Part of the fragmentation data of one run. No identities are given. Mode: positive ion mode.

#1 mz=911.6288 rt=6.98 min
S above 40% of base peak	911.6279
W below 10%	909.6152 / 909.5378 / 908.6785 / 908.5950 / 907.6750 / 907.5972 / 283.2679 / 147.1154 / 89.0601

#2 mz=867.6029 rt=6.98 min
S above 40% of base peak	867.6017
W below 10%	865.5815 / 865.4660 / 864.6572 / 864.5725 / 863.6556 / 863.5707 / 810.5531 / 283.2663

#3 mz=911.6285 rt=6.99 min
S above 40% of base peak	911.6274
W below 10%	909.6046 / 908.6863 / 908.5938 / 907.6766 / 907.5956

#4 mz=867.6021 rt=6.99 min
S above 40% of base peak	867.6002
W below 10%	865.6450 / 865.5808 / 865.5093 / 864.6636 / 864.5752 / 863.6476 / 863.5744 / 133.0849

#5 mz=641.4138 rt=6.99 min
S above 40% of base peak	309.2800
M 10-40%	638.3925 / 310.2812 / 177.1121 / 133.0855 / 89.0606
W below 10%	639.4169 / 639.3906 / 638.8909 / 439.3640 / 391.2202 / 330.2371 / 283.2628 / 283.1766 / 243.1462 / 221.1428 / 183.2099 / 111.1200 / 87.0407

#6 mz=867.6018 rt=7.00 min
S above 40% of base peak	867.6011
W below 10%	865.5749 / 864.6439 / 864.5774 / 863.6495 / 863.5710

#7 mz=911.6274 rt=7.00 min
S above 40% of base peak	911.6273
W below 10%	909.5974 / 908.6821 / 908.5970 / 907.6752 / 907.5917 / 133.0901

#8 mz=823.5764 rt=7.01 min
S above 40% of base peak	823.5746
W below 10%	821.5464 / 820.6253 / 820.5504 / 819.6190 / 819.5359 / 184.0750 / 133.0869

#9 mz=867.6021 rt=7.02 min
S above 40% of base peak	867.6021
W below 10%	865.6414 / 865.5714 / 864.6511 / 864.5718 / 863.6487 / 863.5657

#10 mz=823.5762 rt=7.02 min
S above 40% of base peak	823.5744
W below 10%	821.5607 / 820.6173 / 820.5419 / 819.6129 / 819.5373

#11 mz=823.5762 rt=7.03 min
S above 40% of base peak	823.5757
W below 10%	821.5566 / 820.6136 / 820.5482 / 819.6182 / 819.5370

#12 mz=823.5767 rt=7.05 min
S above 40% of base peak	823.5753
W below 10%	821.5483 / 820.6105 / 820.5513 / 819.6124 / 819.5464

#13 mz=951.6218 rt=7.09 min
S above 40% of base peak	951.6219
W below 10%	949.6288 / 948.6656 / 948.5875 / 947.6663 / 947.5699 / 890.6471 / 670.3702 / 669.3693 / 309.2772 / 221.1375 / 183.2044 / 178.1144 / 133.0856 / 113.1338 / 103.0747 / 89.0607

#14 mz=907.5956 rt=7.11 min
S above 40% of base peak	907.5978
W below 10%	905.6220 / 904.6477 / 903.6443 / 903.5773 / 845.6212 / 626.3444 / 625.3691 / 625.3408 / 587.3837 / 499.3191 / 455.2847 / 353.2150 / 310.2799 / 309.2786 / 301.2790 / 283.2683 / 242.1546 / 183.2131 / 177.1140 / 175.0914 / 169.1964 / 151.1151 / 134.0918 / 133.0834 / 113.1290 / 89.0593 / 87.0820

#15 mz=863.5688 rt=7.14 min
S above 40% of base peak	863.5692
W below 10%	861.5676 / 861.5134 / 860.6233 / 860.0583 / 860.0153 / 859.5710 / 653.3414 / 581.3160 / 309.2784 / 235.1460 / 205.1470 / 183.2126 / 177.1149 / 161.1129 / 133.0860 / 103.0746 / 89.0604

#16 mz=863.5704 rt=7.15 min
S above 40% of base peak	863.5690
W below 10%	861.6530 / 861.5559 / 861.4953 / 860.6208 / 860.5189 / 859.6166 / 859.5203 / 845.6234 / 801.5870 / 581.3103 / 484.2988 / 315.3099 / 311.2874 / 310.2797 / 309.2789 / 271.2657 / 258.2526 / 184.0768 / 177.1118 / 133.0868 / 127.1488 / 89.0590

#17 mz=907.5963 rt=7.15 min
S above 40% of base peak	907.5953
W below 10%	905.6478 / 905.5792 / 904.6481 / 903.6478 / 903.5961 / 903.5036 / 625.3372 / 315.2874 / 310.2758 / 309.2842 / 279.1738 / 271.2614 / 215.1265 / 191.1103 / 177.1079 / 133.0855 / 89.0588 / 87.0432 / 85.1036

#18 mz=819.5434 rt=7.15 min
S above 40% of base peak	819.5421
W below 10%	817.5734 / 817.5305 / 817.4686 / 816.5515 / 816.5034 / 816.0213 / 815.5847 / 757.5650 / 537.2913 / 309.2801 / 307.2603 / 285.2800 / 272.2651 / 271.2599 / 235.1514 / 185.0749 / 177.1115 / 173.1055 / 133.0851 / 131.1097 / 127.1455 / 103.0755 / 99.1137 / 89.0594 / 87.0828 / 87.0443 / 85.1004

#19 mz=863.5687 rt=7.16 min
S above 40% of base peak	863.5710
W below 10%	861.5583 / 860.6270 / 860.5394 / 859.6256 / 859.5569 / 845.6234 / 801.5781 / 581.3063 / 459.2840 / 310.2825 / 309.2836 / 285.2771 / 271.2677 / 177.1111 / 161.1155 / 133.0858 / 121.1038 / 89.0593

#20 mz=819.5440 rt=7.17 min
S above 40% of base peak	819.5444
W below 10%	817.5273 / 816.9916 / 816.5568 / 816.4923 / 815.6003 / 815.5012 / 801.5946 / 537.2983 / 397.2375 / 327.1953 / 326.2643 / 315.2872 / 309.2768 / 301.2731 / 283.1658 / 257.2407 / 213.2204 / 185.0747 / 184.0724 / 177.1111 / 175.1327 / 175.0994 / 133.0873 / 117.0918 / 99.1157 / 89.0594 / 85.1002

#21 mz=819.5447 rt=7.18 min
S above 40% of base peak	819.5432
W below 10%	817.5135 / 816.9968 / 816.5901 / 816.4938 / 816.0221 / 815.5709 / 758.5540 / 347.1897 / 315.2892 / 315.1786 / 309.2853 / 301.2753 / 283.2588 / 272.2695 / 227.2355 / 177.1307 / 177.1116 / 169.1904 / 148.1066 / 147.1149 / 141.1644 / 133.0853 / 129.0924 / 113.1315 / 103.0733 / 89.0589 / 87.0438

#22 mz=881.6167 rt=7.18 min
S above 40% of base peak	881.6169
W below 10%	879.5989 / 879.5461 / 879.4999 / 879.0482 / 878.6690 / 878.5520 / 877.6622 / 877.5463 / 861.0228 / 823.5833 / 820.5654 / 819.5493 / 624.4892 / 623.4915 / 527.3831 / 467.3819 / 379.2412 / 351.2200 / 323.2469 / 310.2837 / 309.2787 / 221.1501 / 215.1263 / 211.1465 / 177.1095 / 133.0842 / 89.0595

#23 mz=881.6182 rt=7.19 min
S above 40% of base peak	881.6161
W below 10%	879.5569 / 879.4797 / 878.6405 / 878.5449 / 877.6600 / 877.5436 / 877.4871 / 823.5753 / 819.5248 / 623.5020 / 495.3041 / 467.3644 / 310.2896 / 309.2774 / 133.0854 / 119.0881

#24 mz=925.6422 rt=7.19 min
S above 40% of base peak	925.6418
W below 10%	923.5810 / 922.7104 / 922.5667 / 922.5061 / 922.0074 / 921.6950 / 921.5668 / 863.5621 / 446.2886 / 310.2852 / 309.2776 / 307.2697 / 249.1716 / 215.1250 / 141.1331 / 133.0860

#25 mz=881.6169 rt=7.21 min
S above 40% of base peak	881.6179
W below 10%	879.5529 / 878.6689 / 878.5782 / 878.5248 / 877.6702 / 877.5466 / 823.5692 / 309.2764 / 293.2082 / 215.1302 / 133.0868 / 89.0611

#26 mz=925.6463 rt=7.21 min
S above 40% of base peak	925.6421
W below 10%	923.6329 / 923.5798 / 922.6816 / 922.5733 / 922.0261 / 921.6871 / 921.5735 / 867.5904 / 864.6007 / 863.5876 / 522.3364 / 447.3514 / 319.1727 / 309.2811 / 307.2623 / 287.1595 / 283.2620 / 227.2012 / 215.1252 / 199.1395 / 184.0735 / 133.0856

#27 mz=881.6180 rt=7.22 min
S above 40% of base peak	881.6165
W below 10%	880.0604 / 879.6076 / 879.5618 / 879.4822 / 878.6720 / 878.5656 / 878.0609 / 877.6690 / 877.6322 / 877.5481 / 860.6176 / 819.5502 / 309.2774 / 283.2714 / 133.0857

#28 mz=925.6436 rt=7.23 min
S above 40% of base peak	925.6427
W below 10%	924.0633 / 923.6370 / 923.5613 / 922.7267 / 922.6871 / 922.5677 / 922.3868 / 922.0019 / 921.6913 / 921.6053 / 921.5505 / 309.2795 / 251.1224 / 227.2020 / 177.1168 / 133.0872 / 89.0596

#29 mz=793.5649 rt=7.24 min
S above 40% of base peak	793.5651
W below 10%	791.5545 / 791.4857 / 791.0078 / 790.9324 / 790.6470 / 790.5058 / 790.4686 / 790.0020 / 789.5906 / 789.4880 / 789.4373 / 731.4487 / 407.2418 / 310.2800 / 309.2778 / 307.2602 / 283.2687 / 215.1309 / 184.0756 / 177.1180 / 133.0838

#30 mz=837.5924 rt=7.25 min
S above 40% of base peak	837.5910
W below 10%	835.6230 / 835.5677 / 835.5011 / 834.6484 / 834.5148 / 834.4602 / 834.0179 / 833.6354 / 833.5308 / 833.4749 / 651.5355 / 309.2810 / 184.0739 / 133.0868 / 89.0603

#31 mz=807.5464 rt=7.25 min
S above 40% of base peak	807.5449
W below 10%	806.0026 / 805.5188 / 805.0184 / 804.5775 / 804.5133 / 803.9998 / 803.5860 / 803.5391 / 551.3065 / 309.2768 / 284.2715 / 283.2616 / 227.1892 / 215.1255 / 184.0733 / 133.0848

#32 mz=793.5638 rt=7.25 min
S above 40% of base peak	793.5646
W below 10%	791.5004 / 791.4111 / 790.6147 / 790.5538 / 790.4997 / 790.4623 / 789.9976 / 789.6073 / 789.5087 / 789.4421 / 763.4485 / 310.2874 / 309.2766 / 307.2594 / 283.2580 / 133.0877 / 89.0604

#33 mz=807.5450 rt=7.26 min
S above 40% of base peak	807.5452
W below 10%	806.0444 / 805.5928 / 805.5175 / 805.0168 / 804.6053 / 804.5140 / 803.5909 / 803.5133 / 551.3088 / 284.2671 / 283.2658 / 184.0717

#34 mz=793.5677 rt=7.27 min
S above 40% of base peak	793.5650
W below 10%	791.9856 / 791.5375 / 791.4595 / 790.6016 / 790.4995 / 790.4462 / 790.0071 / 789.5989 / 789.4914 / 789.4502 / 310.2827 / 309.2856 / 283.2642 / 227.1161 / 215.1263 / 133.0862 / 89.0593

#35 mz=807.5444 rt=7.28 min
S above 40% of base peak	807.5454
W below 10%	806.0131 / 805.5158 / 805.0143 / 804.6123 / 804.5153 / 803.5968 / 803.5131 / 786.5607 / 551.3047 / 408.8072 / 309.2758 / 284.2656 / 283.2633 / 184.0732 / 133.0889

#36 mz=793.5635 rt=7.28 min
S above 40% of base peak	793.5649
W below 10%	791.9983 / 791.5558 / 791.4684 / 790.9869 / 790.5023 / 790.0031 / 789.6107 / 789.4995 / 789.4615 / 310.2864 / 309.2741 / 283.2627 / 177.1103 / 133.0858

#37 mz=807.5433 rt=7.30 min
S above 40% of base peak	807.5457
W below 10%	806.0175 / 805.5752 / 805.5169 / 805.0197 / 804.5847 / 804.5140 / 803.5939 / 803.5202 / 551.3043 / 309.2758 / 284.2687 / 283.2623 / 215.1262 / 184.0702 / 133.0836 / 89.0577

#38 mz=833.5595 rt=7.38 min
S above 40% of base peak	833.5597
W below 10%	831.9749 / 831.5447 / 830.7292 / 830.6013 / 829.5814 / 813.5652 / 697.4022 / 651.5421 / 607.3441 / 551.3022 / 379.2468 / 310.2800 / 309.2815 / 307.2634 / 285.2752 / 215.1217 / 184.0742 / 133.0858 / 99.1156 / 89.0609

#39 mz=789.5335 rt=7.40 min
S above 40% of base peak	789.5334
W below 10%	787.6060 / 786.5812 / 785.5894 / 507.2835 / 310.2802 / 309.2796 / 177.1114 / 87.0799

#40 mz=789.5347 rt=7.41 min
S above 40% of base peak	789.5334
W below 10%	788.0042 / 787.5406 / 787.4719 / 786.4885 / 785.5870 / 785.5414 / 507.2796 / 311.2873 / 310.2838 / 309.2781 / 133.0895 / 89.0592 / 85.1035

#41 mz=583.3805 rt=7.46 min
S above 40% of base peak	583.3812
M 10-40%	283.2622
W below 10%	581.3571 / 573.3945 / 566.4280 / 565.4372 / 521.3995 / 331.1723 / 320.1346 / 319.1337 / 317.6921 / 312.3014 / 311.2921 / 309.2748 / 296.1415 / 284.2621 / 275.1096 / 227.2340 / 221.1398 / 215.1266 / 177.1114 / 166.0904 / 165.0844 / 144.0727 / 133.0860 / 127.1502 / 95.0861 / 89.0609

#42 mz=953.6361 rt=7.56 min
S above 40% of base peak	953.6393
W below 10%	952.0823 / 951.6636 / 951.6099 / 950.6947 / 950.5950 / 950.0865 / 949.6816 / 949.6211 / 949.5544 / 669.3638 / 581.3242 / 555.3240 / 524.3577 / 523.3609 / 483.3776 / 311.2962 / 310.2797 / 309.2821 / 283.2686 / 215.1248 / 149.0947 / 133.0850

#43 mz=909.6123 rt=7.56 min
S above 40% of base peak	909.6103
W below 10%	908.0759 / 907.5817 / 906.6498 / 906.5704 / 905.6025 / 899.5689 / 752.9657 / 634.9453 / 625.3431 / 594.3420 / 524.3658 / 523.3542 / 507.3624 / 312.3020 / 311.3008 / 311.2779 / 310.2803 / 309.2801 / 303.1585 / 291.2010 / 277.2160 / 237.1733 / 189.1310 / 139.0712 / 133.0805 / 121.1000 / 89.0610

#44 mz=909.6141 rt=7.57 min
S above 40% of base peak	909.6119
W below 10%	908.0731 / 907.5889 / 907.0435 / 906.6867 / 906.6140 / 905.6566 / 905.6021 / 905.5649 / 773.0009 / 437.3262 / 312.2980 / 311.2901 / 309.2795 / 283.2623 / 263.2347 / 215.1355 / 171.1053 / 133.1014 / 89.0613 / 87.0456

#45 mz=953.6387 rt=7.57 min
S above 40% of base peak	953.6393
W below 10%	952.1253 / 951.6216 / 950.6756 / 950.5971 / 949.6721 / 949.5988 / 882.6147 / 741.9376 / 670.3876 / 669.3679 / 545.3416 / 523.3654 / 521.3105 / 497.3553 / 312.2949 / 311.2913 / 309.2823 / 283.2742 / 269.1619 / 125.0971

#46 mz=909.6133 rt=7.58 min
S above 40% of base peak	909.6133
W below 10%	908.0872 / 907.7382 / 907.6689 / 907.5750 / 907.0771 / 906.6406 / 906.5513 / 906.0854 / 905.5752 / 888.6341 / 625.3371 / 438.3184 / 311.2963 / 309.2791 / 256.1201 / 215.1265 / 191.1440 / 187.1311 / 134.0850 / 89.0611

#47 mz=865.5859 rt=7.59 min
S above 40% of base peak	865.5872
W below 10%	864.0552 / 863.6089 / 863.5466 / 862.6215 / 862.5457 / 862.4764 / 861.5944 / 844.5188 / 583.3179 / 558.3416 / 437.3261 / 323.2626 / 321.2343 / 312.3015 / 311.2899 / 310.2808 / 309.2751 / 283.2645 / 215.1467 / 215.1268 / 199.1296 / 177.1108 / 174.1330 / 153.0862 / 121.0689 / 93.0716 / 89.0596

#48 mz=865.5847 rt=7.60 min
S above 40% of base peak	865.5854
M 10-40%	863.5507
W below 10%	864.0553 / 863.0364 / 862.6442 / 862.5652 / 861.5970 / 861.5356 / 842.5125 / 825.3753 / 810.0016 / 621.3611 / 600.0067 / 582.3198 / 524.3147 / 470.2871 / 457.2517 / 437.3216 / 312.2981 / 311.2918 / 310.2832 / 309.2802 / 283.2665 / 244.1295 / 215.1229 / 141.1518 / 133.0891 / 89.0616

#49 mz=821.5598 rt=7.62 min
S above 40% of base peak	821.5605
M 10-40%	820.0301 / 819.5229
W below 10%	819.6445 / 818.5237 / 818.0673 / 818.0129 / 817.5312 / 817.4928 / 813.0451 / 774.9641 / 767.0048 / 719.4068 / 537.2866 / 449.3201 / 321.2323 / 312.2949 / 311.3055 / 309.2827 / 307.2608 / 277.2230 / 238.1316 / 227.1120 / 215.1285 / 199.1364 / 184.0754 / 133.0889 / 121.1000

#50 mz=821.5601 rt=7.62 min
S above 40% of base peak	821.5600
M 10-40%	820.0266 / 819.5264
W below 10%	819.0172 / 818.5976 / 818.5114 / 817.9823 / 817.5400 / 817.4976 / 804.5345 / 311.2895 / 309.2798

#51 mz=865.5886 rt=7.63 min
S above 40% of base peak	865.5857
W below 10%	864.0528 / 863.7021 / 863.5577 / 863.0452 / 862.6491 / 862.5321 / 862.4818 / 862.1064 / 862.0400 / 861.6629 / 861.5610 / 841.5429 / 826.0791 / 701.4345 / 627.4119 / 592.3477 / 581.3212 / 429.3206 / 312.2990 / 311.2994 / 309.2794 / 307.2708 / 283.2618 / 221.1553 / 199.1405 / 167.1069 / 89.0604
